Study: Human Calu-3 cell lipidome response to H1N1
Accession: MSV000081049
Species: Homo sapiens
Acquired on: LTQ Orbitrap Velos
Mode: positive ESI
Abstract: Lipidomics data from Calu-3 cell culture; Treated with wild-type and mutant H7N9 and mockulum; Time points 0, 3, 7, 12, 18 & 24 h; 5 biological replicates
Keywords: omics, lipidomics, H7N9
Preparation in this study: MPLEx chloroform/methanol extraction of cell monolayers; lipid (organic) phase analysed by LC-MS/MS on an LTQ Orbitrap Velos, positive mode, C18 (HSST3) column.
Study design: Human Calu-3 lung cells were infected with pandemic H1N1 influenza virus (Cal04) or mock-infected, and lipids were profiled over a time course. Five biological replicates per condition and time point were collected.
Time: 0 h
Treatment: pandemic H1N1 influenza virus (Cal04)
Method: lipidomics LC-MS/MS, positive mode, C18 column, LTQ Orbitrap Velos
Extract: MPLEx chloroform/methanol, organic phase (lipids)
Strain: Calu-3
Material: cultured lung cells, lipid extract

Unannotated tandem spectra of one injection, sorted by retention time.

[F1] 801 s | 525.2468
strong (>30%): 393.175 525.252
medium (5-30%): 184.070 331.921 413.054 455.133 469.109
weak (<5%): 239.042 337.019 405.304

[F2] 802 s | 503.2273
strong (>30%): 447.164 503.225
medium (5-30%): 217.096 353.183
weak (<5%): 165.029 297.023 297.121 315.131 371.193 391.101

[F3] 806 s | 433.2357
strong (>30%): 98.983 210.947
medium (5-30%): 208.950 320.915
weak (<5%): 212.944 244.994 322.912 377.086 377.173

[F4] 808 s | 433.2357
strong (>30%): 320.943 322.907 377.173
medium (5-30%): 318.908 376.192
weak (<5%): 208.944 210.899

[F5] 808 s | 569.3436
strong (>30%): 511.278
medium (5-30%): 133.084 393.078 510.275 513.215 531.230
weak (<5%): 153.880 154.036 344.896 534.422

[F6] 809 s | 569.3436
strong (>30%): 511.270 560.482
medium (5-30%): 251.304 423.342 482.149 509.252 510.402 513.302 551.228 569.350

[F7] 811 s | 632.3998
strong (>30%): 614.336
medium (5-30%): 146.057 545.302 547.319 560.492 572.383 576.178 588.258 615.367 623.207

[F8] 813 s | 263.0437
strong (>30%): 245.211
medium (5-30%): 125.135 144.978 165.171 181.193 183.137 189.147 193.039 217.246 231.194

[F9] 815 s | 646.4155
strong (>30%): 160.133 586.385 628.481
medium (5-30%): 583.512 587.428 588.254 602.266 610.456 611.452 629.306

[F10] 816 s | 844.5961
strong (>30%): 659.687
medium (5-30%): 562.211 826.515
weak (<5%): 498.385 700.377 757.465 786.405 801.654 809.330 827.980

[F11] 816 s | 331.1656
strong (>30%): 98.983 107.048 108.043 271.242
medium (5-30%): 117.068 133.063 148.095 175.013 203.104 228.200

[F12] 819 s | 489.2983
strong (>30%): 376.171 377.173
medium (5-30%): 320.109 321.111 375.167 433.235
weak (<5%): 319.105 432.228

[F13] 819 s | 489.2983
strong (>30%): 432.230 433.261
medium (5-30%): 377.228
weak (<5%): 376.182 431.330

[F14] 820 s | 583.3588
strong (>30%): 525.241
medium (5-30%): 503.044 565.370 566.386
weak (<5%): 341.163 435.205 500.314 523.449 539.825 574.388

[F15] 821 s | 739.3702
strong (>30%): 545.470 721.417
medium (5-30%): 252.956 495.594 509.472 531.330 653.604 679.502 709.719 722.071

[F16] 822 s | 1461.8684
strong (>30%): 975.001 975.765 1021.442 1039.783 1096.492 1201.110 1375.845 1390.099 1426.877 1443.568

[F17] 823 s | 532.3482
strong (>30%): 375.167 431.228 487.290
medium (5-30%): 532.346
weak (<5%): 319.105

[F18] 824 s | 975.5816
strong (>30%): 375.168 376.171 377.173 431.228 432.232
medium (5-30%): 319.106 320.109 433.235 488.292
weak (<5%): 487.292

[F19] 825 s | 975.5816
strong (>30%): 375.136 376.148 431.205 432.219 487.309 488.312 489.294
medium (5-30%): 319.082 377.202 433.225

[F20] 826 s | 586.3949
strong (>30%): 487.259 525.391 526.244 527.285 545.180 569.278
medium (5-30%): 431.131 529.391 550.717 568.194

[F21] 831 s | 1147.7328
strong (>30%): 547.444 615.516 639.461 648.448 659.428 1036.969 1092.224 1104.085
medium (5-30%): 334.214 826.942

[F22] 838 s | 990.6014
strong (>30%): 531.413 763.532 831.957 903.009 917.064 931.389 945.490 972.620 982.618
medium (5-30%): 377.841

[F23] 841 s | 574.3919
strong (>30%): 487.330
medium (5-30%): 431.314 525.190 529.667 539.587 547.139 556.418 557.445 566.470
weak (<5%): 488.596

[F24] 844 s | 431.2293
strong (>30%): 319.105 375.167
medium (5-30%): 98.983 263.043
weak (<5%): 208.950

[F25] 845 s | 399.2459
strong (>30%): 98.983 101.095 124.998 143.008 199.070
medium (5-30%): 101.059 111.043
weak (<5%): 129.053 217.098 299.158

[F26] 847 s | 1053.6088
strong (>30%): 551.240 585.212 997.462 1008.475 1050.364
medium (5-30%): 550.314 613.352 684.664 687.418 1036.316

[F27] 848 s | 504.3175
strong (>30%): 375.168 376.171 432.231
medium (5-30%): 431.227 488.293
weak (<5%): 181.045 320.107 324.246 420.144 493.595

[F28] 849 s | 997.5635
strong (>30%): 509.272 510.275 511.279
medium (5-30%): 531.246
weak (<5%): 97.010 281.270 357.145 605.844 668.866 845.992

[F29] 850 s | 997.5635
strong (>30%): 509.343 510.339 511.419
weak (<5%): 980.550

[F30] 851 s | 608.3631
strong (>30%): 497.930 548.291 549.161 552.320 590.850 591.525
medium (5-30%): 550.417 551.375 553.271 578.700

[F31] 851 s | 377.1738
strong (>30%): 265.049 320.108 321.111 377.173
medium (5-30%): 263.043 264.047
weak (<5%): 119.084 319.104

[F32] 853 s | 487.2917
strong (>30%): 375.167
medium (5-30%): 319.105 431.228

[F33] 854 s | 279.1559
strong (>30%): 149.021
weak (<5%): 95.085 123.115 261.219

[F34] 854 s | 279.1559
strong (>30%): 204.978 219.068 261.299
medium (5-30%): 131.052 147.188 149.025 209.059 235.942 237.032 265.946

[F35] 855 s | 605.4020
strong (>30%): 95.084 97.100 109.100 111.115 121.100 123.115 135.115 265.249
medium (5-30%): 247.238 267.265

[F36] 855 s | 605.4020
strong (>30%): 547.377
medium (5-30%): 265.258 546.344 549.219 562.232
weak (<5%): 247.262 509.338 531.487 545.324 587.257

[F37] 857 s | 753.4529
strong (>30%): 98.983
medium (5-30%): 155.045 211.107 531.256 693.258
weak (<5%): 119.094 133.084 532.259 563.348 688.372

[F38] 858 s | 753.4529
strong (>30%): 267.149 693.251 735.491
medium (5-30%): 211.164 509.484 531.412 655.790 668.651 736.600
weak (<5%): 487.461

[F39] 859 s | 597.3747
strong (>30%): 541.241
medium (5-30%): 355.099 409.434 451.225 504.197 523.190 537.345 542.374 546.725 553.367

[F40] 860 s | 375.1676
strong (>30%): 263.043 319.105 375.167

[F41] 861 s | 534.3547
strong (>30%): 376.171 377.173 432.232 433.235 489.297
medium (5-30%): 375.169 431.229 488.295 534.355
weak (<5%): 195.000

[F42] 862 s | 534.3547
strong (>30%): 489.331
medium (5-30%): 432.258 433.287 488.440 534.353
weak (<5%): 490.089 517.564

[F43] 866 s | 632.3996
strong (>30%): 547.364 614.437
medium (5-30%): 146.163 294.249 552.141 572.422 574.435 597.476 615.493
weak (<5%): 532.514

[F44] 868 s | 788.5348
strong (>30%): 603.532
medium (5-30%): 184.071 529.580 547.414 667.430 690.946 729.674 770.654 771.497
weak (<5%): 683.243

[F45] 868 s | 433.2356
strong (>30%): 98.983 210.947
medium (5-30%): 208.950 320.915 322.912
weak (<5%): 212.944 244.994 377.086 377.174

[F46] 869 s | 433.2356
strong (>30%): 376.208 377.173
medium (5-30%): 321.016 322.908
weak (<5%): 318.939 375.314

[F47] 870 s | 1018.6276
strong (>30%): 531.289 532.328
medium (5-30%): 414.024
weak (<5%): 691.423 734.293 837.707 877.707 928.803 931.711 975.610

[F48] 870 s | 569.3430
strong (>30%): 511.278
medium (5-30%): 457.155 475.166 510.275 513.218 531.225
weak (<5%): 169.914 337.021 339.998 454.218

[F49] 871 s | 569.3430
strong (>30%): 511.374
medium (5-30%): 449.281 510.406 513.268 527.513 551.396 552.286 560.467
weak (<5%): 497.604 509.518

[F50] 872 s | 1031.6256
strong (>30%): 919.363 975.430 976.431
medium (5-30%): 133.084 247.203 248.206 318.365 531.249 863.295 920.366

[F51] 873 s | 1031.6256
strong (>30%): 975.549 1013.837 1014.794
medium (5-30%): 545.282 573.474 617.325 918.584 974.643 976.558 1013.132

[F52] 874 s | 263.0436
strong (>30%): 245.217
medium (5-30%): 97.083 125.059 148.118 175.184 189.126 193.160 205.157 227.224
weak (<5%): 183.210

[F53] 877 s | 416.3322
strong (>30%): 144.958 339.255 357.353
medium (5-30%): 219.276 237.245 255.249 269.245 340.320 358.269 399.249

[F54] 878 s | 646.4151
strong (>30%): 160.093 586.355 601.607 628.633 629.514
medium (5-30%): 142.143 546.654 587.208 588.360 638.036

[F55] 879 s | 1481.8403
strong (>30%): 995.716 996.642 1332.647 1401.928 1425.926 1463.801
medium (5-30%): 893.630 967.723 1465.101 1467.065

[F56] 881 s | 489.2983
strong (>30%): 376.171 377.173
medium (5-30%): 319.105 320.108 321.111 375.167 433.234
weak (<5%): 431.217

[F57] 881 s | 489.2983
strong (>30%): 432.234 433.223
medium (5-30%): 376.165 377.169
weak (<5%): 431.378

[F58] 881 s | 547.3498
strong (>30%): 487.342
medium (5-30%): 488.426 529.543 530.387 538.818
weak (<5%): 397.228 425.122 503.089 515.374 520.349

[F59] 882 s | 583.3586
strong (>30%): 525.302
medium (5-30%): 473.190 541.137 565.325
weak (<5%): 393.085 453.431 527.284 528.470 542.274 553.753

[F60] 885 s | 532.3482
strong (>30%): 375.167 376.171 432.232 488.294
medium (5-30%): 431.228
weak (<5%): 195.000 319.107 320.109 487.289

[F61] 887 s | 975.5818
strong (>30%): 375.166 376.170 377.172 431.228 432.231
medium (5-30%): 319.104 320.108 433.235 488.297
weak (<5%): 489.296

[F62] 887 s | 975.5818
strong (>30%): 375.137 376.153 432.224 487.305 488.286 489.312
medium (5-30%): 319.105 377.147 431.224 433.246

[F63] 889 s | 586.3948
strong (>30%): 569.455
medium (5-30%): 431.360 487.326 525.283 526.291 527.320 528.258 545.316 568.380 577.781

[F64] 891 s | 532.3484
strong (>30%): 375.167 431.228 487.290
medium (5-30%): 532.347
weak (<5%): 319.104

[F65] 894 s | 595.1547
strong (>30%): 335.127 539.108 565.250
medium (5-30%): 271.160 279.108 389.081 406.995 483.149 509.091 566.221

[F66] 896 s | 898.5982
strong (>30%): 121.063 133.084 147.079 247.202 291.228
medium (5-30%): 135.079 149.094 163.109 165.089 177.110

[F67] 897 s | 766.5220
strong (>30%): 133.084 247.202 291.228
medium (5-30%): 121.063 131.068 147.078 149.094 163.110 165.089 177.110

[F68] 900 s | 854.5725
strong (>30%): 133.084 247.202 291.228
medium (5-30%): 121.063 131.069 147.079 149.094 165.089 177.110 273.218

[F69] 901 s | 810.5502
strong (>30%): 133.084 207.995 247.203 291.228
medium (5-30%): 120.965 121.063 147.078 165.089 177.110 603.526

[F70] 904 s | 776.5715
strong (>30%): 591.757 759.633
medium (5-30%): 590.992 611.489 691.396 716.469 741.227 757.070 758.496
weak (<5%): 720.425

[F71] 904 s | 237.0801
strong (>30%): 116.967 195.033
medium (5-30%): 134.977
weak (<5%): 152.987

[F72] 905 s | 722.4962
strong (>30%): 133.084 247.202 291.228
medium (5-30%): 121.063 131.069 147.079 165.089 177.110 184.070 273.217

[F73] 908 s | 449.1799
strong (>30%): 117.009 147.019 243.015
medium (5-30%): 97.004 149.034 165.029 179.044 213.005 361.092 417.153

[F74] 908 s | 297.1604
strong (>30%): 91.053 193.099 205.098 219.114
medium (5-30%): 129.068 167.083 181.099 297.160
weak (<5%): 105.069 141.068

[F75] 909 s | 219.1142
strong (>30%): 91.053 219.114
medium (5-30%): 178.075 191.083 204.090
weak (<5%): 141.068 217.098

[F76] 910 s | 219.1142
strong (>30%): 91.026 141.061 177.970
medium (5-30%): 135.027 145.142 159.008 163.099 191.095 201.216 202.073

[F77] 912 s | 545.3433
strong (>30%): 527.392 528.324
medium (5-30%): 255.316 307.374 343.155 388.879 431.382 482.261 485.297 513.342

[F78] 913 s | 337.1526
strong (>30%): 319.286
medium (5-30%): 105.008 253.207 276.952 279.055 301.200 305.693 309.354 310.273 320.184

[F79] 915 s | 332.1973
strong (>30%): 219.102 290.267 314.164 315.222
medium (5-30%): 199.105 203.085 212.073 254.094 291.098 297.163

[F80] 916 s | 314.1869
strong (>30%): 91.053 105.032 255.885
medium (5-30%): 92.057 106.035 138.990 193.099 194.100 209.093 210.096

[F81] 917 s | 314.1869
strong (>30%): 219.154 296.142 297.177
medium (5-30%): 194.150 253.214 267.874 279.255 290.754 304.158
weak (<5%): 106.052

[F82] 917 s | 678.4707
strong (>30%): 133.084 247.202 291.228
medium (5-30%): 121.063 131.068 147.079 165.089 177.110 209.114 273.217

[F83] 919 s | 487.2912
strong (>30%): 375.167
medium (5-30%): 319.105 431.229

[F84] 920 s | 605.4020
strong (>30%): 95.084 97.100 109.100 111.115 121.100 123.115 135.115 247.239 265.249 267.264

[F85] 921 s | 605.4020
strong (>30%): 547.350
medium (5-30%): 265.265 363.256 520.271 546.430 570.294 587.274 588.241
weak (<5%): 267.296 531.494

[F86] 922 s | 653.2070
strong (>30%): 597.248 634.738 635.441 636.482
medium (5-30%): 339.166 564.605 567.962 593.333 595.528 615.130

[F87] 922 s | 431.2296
strong (>30%): 98.983 208.950
medium (5-30%): 210.947 320.915
weak (<5%): 318.918 375.167

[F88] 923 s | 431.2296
strong (>30%): 318.885 320.888 375.101
medium (5-30%): 208.905 413.232
weak (<5%): 210.951

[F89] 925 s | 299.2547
strong (>30%): 91.053 92.056 194.102 195.105 206.102 207.105 220.117 221.120
medium (5-30%): 243.015 282.140

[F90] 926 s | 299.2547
strong (>30%): 220.009 221.060
medium (5-30%): 182.143 194.152 199.134 206.102 207.114 219.110 253.253 281.213

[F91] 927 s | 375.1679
strong (>30%): 263.043 319.105 375.167

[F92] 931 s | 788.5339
strong (>30%): 603.622
medium (5-30%): 464.480 685.806 712.488 744.121 745.589 756.385 766.977 770.490 772.060

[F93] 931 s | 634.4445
strong (>30%): 121.063 133.084 247.202 291.228
medium (5-30%): 135.078 147.079 149.094 163.109 165.089 177.110

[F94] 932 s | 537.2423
strong (>30%): 149.043 184.071 281.047 282.047 299.057 300.058 416.032
medium (5-30%): 150.042 344.973 345.972

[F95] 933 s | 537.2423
strong (>30%): 504.186 520.239
medium (5-30%): 281.131 282.077 313.194 365.240 477.252 479.269 519.195 528.269

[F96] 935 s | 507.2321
strong (>30%): 490.260
medium (5-30%): 195.023 414.480 449.271 489.309 491.122
weak (<5%): 392.943 447.162 463.322 499.000

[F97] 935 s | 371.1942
strong (>30%): 158.967 215.043
medium (5-30%): 164.964 211.087 241.146 259.152 315.197 328.992 353.252 355.025

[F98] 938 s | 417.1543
strong (>30%): 417.153
medium (5-30%): 117.009 147.019 147.115 165.029 228.999 305.030 361.092
weak (<5%): 223.049 279.111

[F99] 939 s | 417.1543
strong (>30%): 361.052
medium (5-30%): 215.099 223.017 228.954 279.053 305.031 387.254
weak (<5%): 147.063 335.183 399.315

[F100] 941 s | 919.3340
strong (>30%): 471.254 831.684
medium (5-30%): 549.185 832.763 901.184
weak (<5%): 547.208 625.716 833.847 858.705 884.357

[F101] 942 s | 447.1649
strong (>30%): 161.034 335.040 391.102
medium (5-30%): 179.044 259.010 447.163
weak (<5%): 241.059

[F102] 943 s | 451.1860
strong (>30%): 117.009 118.012 147.019 245.019
medium (5-30%): 119.012 148.022 165.029 243.015 244.018 419.159

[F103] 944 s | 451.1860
strong (>30%): 242.955 243.965 244.975 419.161
medium (5-30%): 147.060 417.313 418.279 433.282
weak (<5%): 147.988 395.203

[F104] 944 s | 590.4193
strong (>30%): 133.084 165.089 247.202 291.228
medium (5-30%): 103.060 121.063 147.078 177.110 209.114 549.211

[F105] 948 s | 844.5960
strong (>30%): 659.738
medium (5-30%): 659.050 757.554 759.326 827.300
weak (<5%): 513.198 532.177 781.859 808.820 826.127

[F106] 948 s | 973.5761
strong (>30%): 375.167 431.228
medium (5-30%): 319.105 487.290

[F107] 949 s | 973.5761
strong (>30%): 375.133 431.199 487.260
medium (5-30%): 319.034
weak (<5%): 262.999 487.945

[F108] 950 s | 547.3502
strong (>30%): 530.411
medium (5-30%): 487.349 529.261
weak (<5%): 371.966 403.241 404.245 469.297 491.201 515.185 531.281

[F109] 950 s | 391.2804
strong (>30%): 149.021 161.034
medium (5-30%): 167.032 179.044 335.040
weak (<5%): 147.018 241.059

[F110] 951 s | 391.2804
strong (>30%): 335.063
medium (5-30%): 195.074 336.170
weak (<5%): 89.083 107.101 177.148 241.028 350.271 355.419 373.371

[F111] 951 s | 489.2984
strong (>30%): 376.171 377.173
medium (5-30%): 320.108 321.111 375.169 433.235
weak (<5%): 319.104 432.230

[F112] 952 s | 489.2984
strong (>30%): 433.196
medium (5-30%): 376.171 377.139 432.283
weak (<5%): 431.220

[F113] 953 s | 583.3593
strong (>30%): 525.348
medium (5-30%): 527.294 565.517
weak (<5%): 257.233 437.388 464.926 473.230 486.309 509.256 511.486

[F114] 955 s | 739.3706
strong (>30%): 283.234 289.359 359.393 441.511 505.532 591.232 666.472 703.574 711.302 721.852

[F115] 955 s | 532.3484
strong (>30%): 375.167 431.229 487.290
medium (5-30%): 532.347
weak (<5%): 319.104

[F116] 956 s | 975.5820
strong (>30%): 375.167 376.171 377.173 432.231
medium (5-30%): 319.105 320.108 431.227 433.235 488.293
weak (<5%): 489.295

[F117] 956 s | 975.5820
strong (>30%): 375.141 376.161 431.215 432.238 487.275 488.309 489.300
medium (5-30%): 319.054 377.146 433.244

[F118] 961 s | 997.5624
strong (>30%): 509.272 510.275 511.100 511.278
weak (<5%): 319.096 375.147 376.150
